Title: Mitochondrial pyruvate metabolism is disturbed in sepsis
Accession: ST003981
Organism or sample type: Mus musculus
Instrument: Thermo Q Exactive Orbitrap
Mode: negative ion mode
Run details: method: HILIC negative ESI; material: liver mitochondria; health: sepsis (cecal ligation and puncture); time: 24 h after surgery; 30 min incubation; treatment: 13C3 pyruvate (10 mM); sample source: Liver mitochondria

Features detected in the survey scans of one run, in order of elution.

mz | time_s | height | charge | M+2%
757.507 | 1621 | 8.6e5 | 1 | -
736.529 | 1621 | 1.2e6 | 1 | -
367.268 | 1621 | 8.5e5 | - | -
430.254 | 1621 | 6.4e5 | - | -
401.336 | 1621 | 5.1e5 | - | -
310.220 | 1622 | 7.3e5 | - | -
707.567 | 1623 | 9.4e5 | 1 | -
377.273 | 1623 | 5.3e5 | - | -
367.273 | 1623 | 4.9e5 | - | -
401.327 | 1624 | 5.1e5 | - | -
278.174 | 1624 | 3.2e6 | - | -
339.299 | 1625 | 7.6e6 | - | -
220.133 | 1625 | 8.6e5 | - | -
169.123 | 1625 | 8.6e5 | - | -
395.290 | 1625 | 2.5e6 | 1 | -
245.186 | 1626 | 2.2e6 | - | -
350.250 | 1626 | 1.2e6 | - | -
285.217 | 1626 | 6.4e5 | - | -
212.201 | 1626 | 6.0e5 | - | -
386.252 | 1627 | 6.7e5 | - | -
480.343 | 1627 | 1.6e6 | - | -
348.215 | 1628 | 1.2e6 | - | -
339.263 | 1628 | 9.3e5 | - | -
354.226 | 1629 | 1.4e7 | 1 | -
349.247 | 1629 | 5.5e6 | - | -
252.196 | 1629 | 1.4e6 | - | -
293.222 | 1629 | 9.1e5 | - | -
168.103 | 1629 | 7.9e5 | - | -
366.299 | 1629 | 6.3e5 | - | -
405.274 | 1629 | 4.9e5 | - | -
169.087 | 1629 | 9.8e5 | - | -
386.325 | 1629 | 5.2e5 | - | -
382.221 | 1629 | 5.2e5 | - | -
295.201 | 1630 | 3.5e6 | - | -
340.302 | 1630 | 1.7e6 | - | -
375.276 | 1630 | 1.4e6 | - | -
279.178 | 1630 | 5.8e5 | - | -
667.617 | 1630 | 5.0e5 | - | -
237.136 | 1631 | 2.7e6 | 1 | -
653.619 | 1631 | 7.7e5 | - | -
621.520 | 1631 | 7.0e5 | - | -
181.123 | 1631 | 5.7e5 | - | -
354.346 | 1631 | 5.0e5 | - | -
408.307 | 1631 | 2.4e6 | 1 | -
514.283 | 1631 | 1.9e6 | 1 | -
334.236 | 1632 | 5.0e6 | 1 | -
422.292 | 1632 | 8.7e5 | - | -
316.211 | 1632 | 8.1e5 | - | -
547.327 | 1632 | 5.9e5 | - | -
251.151 | 1632 | 3.9e6 | 1 | -
666.614 | 1632 | 1.0e6 | - | -
329.242 | 1633 | 3.0e6 | - | -
435.285 | 1633 | 2.2e6 | 1 | -
299.232 | 1633 | 2.0e6 | - | -
414.368 | 1633 | 1.4e6 | 1 | -
227.212 | 1633 | 9.0e5 | - | -
355.221 | 1633 | 8.7e5 | - | -
330.182 | 1633 | 8.6e5 | - | -
436.308 | 1633 | 6.7e5 | - | -
296.204 | 1633 | 6.4e5 | - | -
447.133 | 1633 | 5.3e5 | - | -
327.190 | 1633 | 8.6e5 | - | -
315.227 | 1634 | 7.4e5 | - | -
570.484 | 1635 | 8.0e5 | 1 | -
330.245 | 1635 | 5.2e5 | - | -
525.390 | 1636 | 8.8e5 | - | -
312.177 | 1636 | 3.4e6 | 1 | -
557.489 | 1636 | 8.4e5 | 1 | -
410.253 | 1636 | 6.7e5 | - | -
326.162 | 1636 | 5.7e5 | - | -
394.180 | 1636 | 5.3e5 | - | -
326.314 | 1636 | 4.9e5 | - | -
325.157 | 1636 | 4.9e5 | - | -
609.520 | 1637 | 7.3e5 | 1 | -
337.284 | 1638 | 1.7e6 | - | -
234.149 | 1638 | 7.8e5 | - | -
270.206 | 1639 | 7.3e6 | 1 | -
252.159 | 1639 | 1.7e6 | - | -
394.269 | 1639 | 1.2e6 | - | -
313.200 | 1639 | 4.9e5 | - | -
330.226 | 1640 | 4.5e6 | 1 | -
126.129 | 1640 | 2.5e6 | - | -
513.390 | 1641 | 1.3e6 | - | -
251.175 | 1641 | 9.8e5 | - | -
369.237 | 1641 | 1.6e6 | - | -
224.201 | 1641 | 7.5e5 | - | -
501.389 | 1642 | 6.2e5 | - | -
100.933 | 1643 | 1.1e7 | - | -
387.248 | 1643 | 7.4e5 | - | -
511.374 | 1643 | 6.3e5 | - | -
509.359 | 1645 | 6.6e5 | - | -
397.305 | 1646 | 1.8e6 | - | -
419.289 | 1646 | 1.1e6 | 1 | -
277.179 | 1646 | 1.2e7 | 1 | -
362.279 | 1646 | 9.9e5 | - | -
329.206 | 1647 | 1.2e6 | - | -
237.116 | 1647 | 1.1e6 | - | -
194.154 | 1647 | 5.4e5 | - | -
313.248 | 1648 | 1.2e6 | - | -
429.324 | 1648 | 7.9e5 | - | -
316.166 | 1648 | 7.8e5 | - | -
325.247 | 1649 | 6.1e5 | - | -
167.071 | 1650 | 5.8e5 | - | -
395.242 | 1651 | 3.3e6 | 1 | -
451.280 | 1651 | 6.5e5 | - | -
332.268 | 1651 | 8.4e5 | - | -
373.268 | 1651 | 4.9e5 | - | -
283.190 | 1652 | 5.6e5 | - | -
393.346 | 1653 | 7.2e6 | 1 | -
453.368 | 1653 | 7.1e6 | 1 | 4
397.269 | 1653 | 8.9e5 | - | -
287.221 | 1653 | 7.4e5 | - | -
297.188 | 1653 | 6.8e5 | - | -
331.237 | 1653 | 6.3e5 | - | -
499.305 | 1653 | 4.9e5 | - | -
250.144 | 1654 | 3.6e6 | 1 | -
536.406 | 1654 | 5.1e5 | - | -
381.273 | 1654 | 6.6e6 | 1 | -
345.229 | 1654 | 2.2e6 | 1 | 33
254.211 | 1654 | 1.7e6 | 1 | -
393.226 | 1654 | 1.2e6 | - | -
309.253 | 1655 | 5.0e6 | - | -
296.185 | 1655 | 3.6e6 | - | -
321.253 | 1655 | 7.9e5 | - | -
348.215 | 1656 | 1.7e6 | - | -
372.248 | 1656 | 4.9e5 | - | -
193.123 | 1656 | 2.1e6 | - | -
310.256 | 1656 | 9.3e5 | - | -
215.164 | 1656 | 9.0e5 | - | -
365.279 | 1657 | 1.2e6 | 1 | -
206.154 | 1657 | 5.0e5 | - | -
294.206 | 1658 | 1.7e6 | 1 | -
316.247 | 1659 | 1.3e6 | - | -
592.469 | 1660 | 6.7e5 | 1 | -
357.310 | 1660 | 5.7e5 | - | -
408.308 | 1662 | 1.2e6 | - | -
364.208 | 1662 | 1.1e6 | - | -
437.337 | 1662 | 1.4e6 | - | -
565.422 | 1662 | 5.9e5 | - | -
421.269 | 1663 | 6.3e5 | - | -
283.209 | 1663 | 8.4e6 | 1 | -
394.258 | 1663 | 2.0e6 | - | -
312.216 | 1664 | 9.0e6 | - | -
338.231 | 1664 | 4.7e6 | - | -
252.196 | 1664 | 2.7e6 | 1 | -
285.124 | 1666 | 2.8e6 | - | -
482.395 | 1667 | 5.2e5 | - | -
73.029 | 1667 | 2.4e6 | - | -
313.219 | 1667 | 1.7e6 | - | -
272.222 | 1667 | 1.4e6 | 1 | -
239.164 | 1667 | 5.6e5 | - | -
192.139 | 1668 | 2.0e6 | 1 | -
172.134 | 1668 | 1.5e6 | - | -
277.143 | 1668 | 7.3e5 | - | -
285.217 | 1668 | 5.8e5 | - | -
337.247 | 1668 | 1.6e6 | - | -
532.375 | 1668 | 5.4e5 | - | -
208.097 | 1669 | 1.4e6 | - | -
256.227 | 1669 | 9.7e5 | - | -
409.342 | 1670 | 7.2e6 | 1 | -
295.237 | 1670 | 8.4e5 | - | -
288.216 | 1671 | 6.8e5 | - | -
286.128 | 1671 | 5.0e5 | - | -
255.159 | 1671 | 5.0e5 | - | -
125.097 | 1674 | 8.3e5 | - | -
395.362 | 1674 | 6.1e5 | - | -
103.040 | 1674 | 7.3e6 | 1 | -
294.242 | 1674 | 1.3e6 | - | -
445.198 | 1674 | 1.1e6 | 1 | -
498.353 | 1674 | 8.1e5 | 1 | -
294.217 | 1674 | 7.7e5 | - | -
302.232 | 1674 | 7.5e5 | - | -
437.300 | 1675 | 9.1e5 | - | -
171.139 | 1677 | 4.3e6 | 1 | -
336.216 | 1677 | 7.7e5 | - | -
213.196 | 1677 | 9.0e5 | - | -
308.221 | 1678 | 2.2e6 | 1 | -
352.156 | 1678 | 7.0e5 | - | -
428.311 | 1678 | 5.9e5 | - | -
481.327 | 1678 | 9.6e5 | - | -
283.237 | 1679 | 2.3e6 | 1 | -
457.279 | 1679 | 2.1e6 | 1 | -
323.232 | 1679 | 2.9e6 | - | -
427.316 | 1679 | 8.2e5 | - | -
343.258 | 1680 | 3.8e6 | 1 | -
396.274 | 1680 | 1.6e6 | 1 | -
335.268 | 1680 | 9.0e5 | - | -
375.276 | 1681 | 5.2e6 | 1 | 30
413.300 | 1681 | 2.2e6 | - | -
359.252 | 1682 | 1.3e6 | - | -
479.311 | 1682 | 1.1e6 | - | -
383.325 | 1682 | 7.0e5 | - | -
357.237 | 1683 | 3.3e6 | 1 | -
339.299 | 1683 | 3.2e6 | 1 | -
263.211 | 1683 | 1.6e6 | - | -
353.278 | 1683 | 1.6e6 | - | -
360.236 | 1683 | 1.2e6 | - | -
262.180 | 1683 | 1.2e6 | - | -
382.258 | 1683 | 8.2e5 | - | -
313.236 | 1683 | 7.4e5 | - | -
414.303 | 1683 | 6.2e5 | - | -
324.235 | 1683 | 5.3e5 | - | -
285.205 | 1684 | 1.5e6 | - | -
385.221 | 1684 | 6.8e5 | - | -
94.980 | 1684 | 5.3e5 | - | -
249.148 | 1685 | 2.1e6 | 1 | -
309.205 | 1685 | 1.6e6 | 1 | -
339.234 | 1685 | 9.2e5 | - | -
280.198 | 1685 | 5.4e5 | - | -
317.198 | 1685 | 8.6e5 | - | -
246.112 | 1685 | 7.8e5 | - | -
385.232 | 1685 | 5.0e5 | - | -
281.222 | 1686 | 8.4e6 | 1 | -
286.237 | 1686 | 5.6e5 | - | -
341.242 | 1686 | 7.1e6 | 1 | -
279.195 | 1686 | 3.0e6 | - | -
320.221 | 1686 | 1.6e6 | - | -
400.268 | 1686 | 5.0e5 | - | -
412.316 | 1687 | 5.5e5 | - | -
320.179 | 1689 | 8.7e5 | - | -
291.159 | 1689 | 6.6e5 | - | -
383.289 | 1689 | 6.3e5 | - | -
248.164 | 1689 | 1.1e7 | 1 | -
100.933 | 1689 | 9.7e6 | - | -
325.211 | 1689 | 1.3e6 | - | -
268.227 | 1689 | 8.0e5 | - | -
300.235 | 1689 | 7.7e5 | - | -
414.368 | 1689 | 5.9e5 | - | -
456.306 | 1689 | 5.8e5 | - | -
139.076 | 1691 | 3.2e6 | - | -
328.247 | 1691 | 2.3e6 | 1 | -
509.359 | 1691 | 9.2e5 | - | -
299.232 | 1691 | 4.8e6 | - | -
368.242 | 1691 | 1.7e6 | 1 | -
126.092 | 1691 | 5.6e5 | - | -
409.305 | 1693 | 7.9e6 | 1 | -
330.226 | 1693 | 3.2e6 | 1 | -
337.236 | 1693 | 9.3e5 | - | -
265.180 | 1693 | 7.7e5 | - | -
256.191 | 1693 | 5.1e5 | - | -
141.092 | 1693 | 1.1e7 | - | -
498.288 | 1693 | 2.4e6 | 1 | -
511.374 | 1694 | 8.7e5 | 1 | -
386.252 | 1694 | 6.7e5 | - | -
310.237 | 1695 | 2.2e6 | 1 | -
375.247 | 1695 | 5.1e5 | - | -
320.198 | 1695 | 3.8e6 | 1 | 33
318.182 | 1695 | 2.7e6 | - | -
241.180 | 1695 | 2.4e6 | - | -
252.159 | 1695 | 2.2e6 | 1 | -
296.221 | 1695 | 8.5e5 | - | -
427.280 | 1696 | 2.0e6 | 1 | -
286.229 | 1696 | 5.2e5 | - | -
279.206 | 1697 | 2.2e6 | 1 | -
469.327 | 1699 | 8.5e5 | 1 | -
361.268 | 1699 | 5.5e5 | - | -
264.195 | 1700 | 2.4e6 | - | -
313.077 | 1700 | 9.0e5 | - | -
463.316 | 1700 | 1.3e6 | 1 | -
361.236 | 1700 | 9.6e5 | - | -
251.151 | 1700 | 5.6e5 | - | -
100.933 | 1701 | 9.5e6 | - | -
183.138 | 1701 | 1.1e6 | - | -
419.103 | 1701 | 9.2e5 | - | -
372.256 | 1701 | 7.0e5 | - | -
257.211 | 1701 | 5.6e5 | - | -
484.411 | 1701 | 5.5e5 | - | -
481.279 | 1702 | 8.6e5 | - | -
359.081 | 1702 | 6.0e5 | - | -
169.017 | 1703 | 1.9e6 | - | -
372.329 | 1703 | 8.8e5 | - | -
371.326 | 1705 | 4.0e6 | - | -
371.253 | 1705 | 3.2e6 | - | -
270.206 | 1705 | 1.6e6 | - | -
407.289 | 1705 | 1.3e6 | - | -
314.232 | 1705 | 8.7e5 | - | -
292.190 | 1705 | 5.5e5 | - | -
358.257 | 1706 | 3.4e6 | 1 | -
222.149 | 1706 | 1.1e6 | - | -
351.263 | 1707 | 9.8e6 | 1 | -
128.108 | 1707 | 1.9e6 | - | -
425.300 | 1708 | 2.8e6 | 1 | -
387.240 | 1708 | 5.4e5 | - | -
185.154 | 1708 | 3.1e6 | 1 | -
355.294 | 1708 | 6.4e5 | - | -
141.017 | 1709 | 1.4e7 | - | -
392.362 | 1709 | 5.6e5 | - | -
281.211 | 1711 | 1.6e6 | 1 | -
302.187 | 1711 | 1.3e6 | 1 | -
453.295 | 1711 | 6.7e5 | - | -
354.172 | 1712 | 2.8e6 | - | -
465.296 | 1712 | 5.1e5 | - | -
393.273 | 1712 | 1.6e6 | 1 | -
302.232 | 1712 | 1.2e6 | - | -
363.263 | 1713 | 1.2e6 | - | -
221.154 | 1714 | 2.7e6 | 1 | -
423.284 | 1714 | 1.1e6 | 1 | -
234.157 | 1714 | 5.8e5 | - | -
451.316 | 1715 | 7.5e5 | 1 | -
355.175 | 1715 | 5.9e5 | - | -
266.211 | 1716 | 1.1e7 | 1 | -
233.154 | 1716 | 3.7e6 | - | -
346.200 | 1716 | 2.5e6 | 1 | -
411.284 | 1716 | 2.1e6 | 1 | -
279.195 | 1716 | 8.8e5 | - | -
350.231 | 1717 | 1.8e6 | - | -
311.221 | 1717 | 1.1e6 | - | -
349.283 | 1717 | 5.8e5 | - | -
477.332 | 1717 | 1.6e6 | - | -
401.300 | 1718 | 5.9e5 | - | -
322.237 | 1719 | 8.9e5 | - | -
354.262 | 1720 | 1.7e6 | 1 | -
96.960 | 1720 | 1.1e6 | - | -
370.277 | 1720 | 8.5e5 | - | -
96.959 | 1720 | 8.0e5 | - | -
578.490 | 1720 | 6.5e5 | 1 | -
266.147 | 1721 | 1.5e6 | - | -
398.289 | 1721 | 1.1e6 | - | -
347.148 | 1721 | 8.7e5 | - | -
295.237 | 1721 | 7.1e5 | - | -
478.335 | 1721 | 5.1e5 | - | -
197.154 | 1722 | 5.2e6 | - | -
265.137 | 1723 | 5.9e5 | - | -
415.316 | 1723 | 1.1e6 | 1 | -
265.152 | 1723 | 8.6e5 | - | -
299.232 | 1724 | 2.9e6 | 1 | -
436.316 | 1724 | 1.4e6 | 1 | -
198.157 | 1724 | 6.8e5 | - | -
356.188 | 1724 | 5.2e5 | - | -
429.295 | 1724 | 1.3e6 | 1 | -
384.273 | 1724 | 9.2e5 | - | -
423.321 | 1725 | 8.7e5 | - | -
379.258 | 1725 | 6.8e5 | - | -
338.268 | 1725 | 5.9e5 | - | -
130.944 | 1727 | 1.6e7 | - | -
444.306 | 1727 | 1.0e6 | - | -
254.248 | 1727 | 5.4e5 | - | -
399.285 | 1728 | 2.8e6 | 1 | -
352.247 | 1728 | 2.7e6 | 1 | -
419.253 | 1728 | 5.9e5 | - | -
267.195 | 1728 | 8.8e6 | 1 | -
247.169 | 1728 | 6.1e5 | - | -
457.327 | 1728 | 5.3e5 | - | -
291.195 | 1729 | 1.4e6 | - | -
370.258 | 1729 | 1.2e6 | 1 | -
429.324 | 1730 | 9.9e5 | - | -
384.284 | 1730 | 5.9e5 | - | -
262.180 | 1731 | 1.0e6 | - | -
361.211 | 1731 | 5.3e5 | - | -
453.368 | 1732 | 8.4e6 | 1 | 4
393.346 | 1732 | 6.3e6 | 1 | -
297.151 | 1733 | 1.4e7 | 1 | -
480.343 | 1734 | 4.9e5 | - | -
402.230 | 1735 | 4.9e5 | - | -
299.147 | 1735 | 5.5e5 | - | -
130.944 | 1736 | 1.4e7 | - | -
243.195 | 1736 | 9.4e6 | 1 | -
392.242 | 1738 | 8.4e5 | - | -
271.226 | 1739 | 3.1e6 | 1 | -
494.293 | 1739 | 6.3e5 | - | -
332.221 | 1740 | 6.6e5 | - | -
466.364 | 1741 | 5.0e5 | - | -
295.226 | 1742 | 5.1e6 | 1 | -
311.268 | 1742 | 9.4e5 | - | -
336.252 | 1743 | 1.2e6 | - | -
437.337 | 1743 | 1.3e6 | 1 | -
130.944 | 1744 | 1.4e7 | - | -
199.170 | 1744 | 6.5e6 | 1 | -
221.154 | 1744 | 1.4e6 | - | -
433.306 | 1745 | 1.9e6 | 1 | -
465.332 | 1745 | 1.7e6 | - | -
441.295 | 1745 | 1.6e6 | 1 | -
346.257 | 1745 | 9.6e5 | - | -
475.316 | 1745 | 5.6e5 | - | -
347.231 | 1745 | 5.0e5 | - | -
466.335 | 1747 | 6.3e5 | - | -
258.206 | 1747 | 5.1e5 | - | -
425.300 | 1748 | 8.7e6 | 1 | 3
401.256 | 1748 | 1.1e6 | 1 | -
340.247 | 1748 | 1.0e6 | - | -
234.113 | 1748 | 8.2e5 | - | -
400.305 | 1749 | 5.1e5 | - | -
279.162 | 1750 | 9.0e5 | - | -
554.346 | 1750 | 2.2e6 | 1 | -
285.225 | 1751 | 8.1e5 | - | -
493.327 | 1751 | 5.0e5 | - | -
367.294 | 1752 | 5.4e5 | - | -
328.247 | 1753 | 5.5e6 | 1 | -
284.221 | 1753 | 4.8e6 | - | -
268.227 | 1753 | 1.8e6 | - | -
330.226 | 1753 | 1.7e6 | - | -
278.222 | 1753 | 7.9e5 | - | -
371.289 | 1754 | 7.9e6 | - | -
385.305 | 1754 | 1.3e6 | - | -
505.256 | 1754 | 9.0e5 | - | -
313.236 | 1754 | 6.1e5 | - | -
343.225 | 1755 | 7.5e5 | - | -
403.235 | 1755 | 5.6e5 | - | -
427.280 | 1755 | 2.8e6 | 1 | -
334.237 | 1755 | 1.8e6 | 1 | -
